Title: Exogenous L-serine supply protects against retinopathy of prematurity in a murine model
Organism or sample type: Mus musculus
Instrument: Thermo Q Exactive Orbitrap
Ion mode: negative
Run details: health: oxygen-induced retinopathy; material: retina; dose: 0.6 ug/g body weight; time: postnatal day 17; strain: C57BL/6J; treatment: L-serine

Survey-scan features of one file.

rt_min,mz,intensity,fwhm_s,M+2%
4.40,499.147,1.7e4,24,-
4.40,145.058,1.6e4,33,-
4.40,311.294,1.5e4,79,-
4.40,193.014,1.5e4,18,-
4.40,82.953,1.3e4,8,-
4.40,134.039,1.2e4,18,-
4.40,284.125,1.2e4,17,-
4.42,107.055,4.1e4,18,-
4.42,121.012,2.8e4,171,-
4.42,139.061,2.4e4,67,-
4.42,78.383,2.0e4,36,-
4.42,149.026,1.9e4,32,-
4.42,259.094,1.9e4,11,-
4.42,83.037,1.7e4,46,-
4.42,69.916,1.6e4,52,-
4.42,88.487,1.3e4,49,-
4.42,157.310,1.3e4,66,-
4.42,82.048,1.2e4,18,-
4.44,115.029,5.0e4,49,-
4.44,146.046,3.4e4,59,-
4.44,174.041,2.4e4,41,-
4.44,190.061,2.3e4,46,-
4.44,253.083,2.0e4,59,-
4.44,153.065,1.9e4,51,-
4.44,254.115,1.9e4,14,-
4.44,239.067,1.8e4,43,-
4.44,160.086,1.8e4,52,-
4.44,296.125,1.7e4,32,-
4.44,185.069,1.6e4,73,-
4.44,156.030,1.5e4,18,-
4.44,244.083,1.5e4,44,-
4.44,144.019,1.5e4,33,-
4.44,249.088,1.5e4,55,-
4.44,161.053,1.4e4,10,-
4.44,143.047,1.3e4,19,-
4.44,574.849,1.3e4,6,-
4.44,244.094,1.3e4,10,-
4.44,186.085,1.2e4,19,-
4.44,157.058,1.1e4,10,-
4.46,135.030,5.9e4,68,-
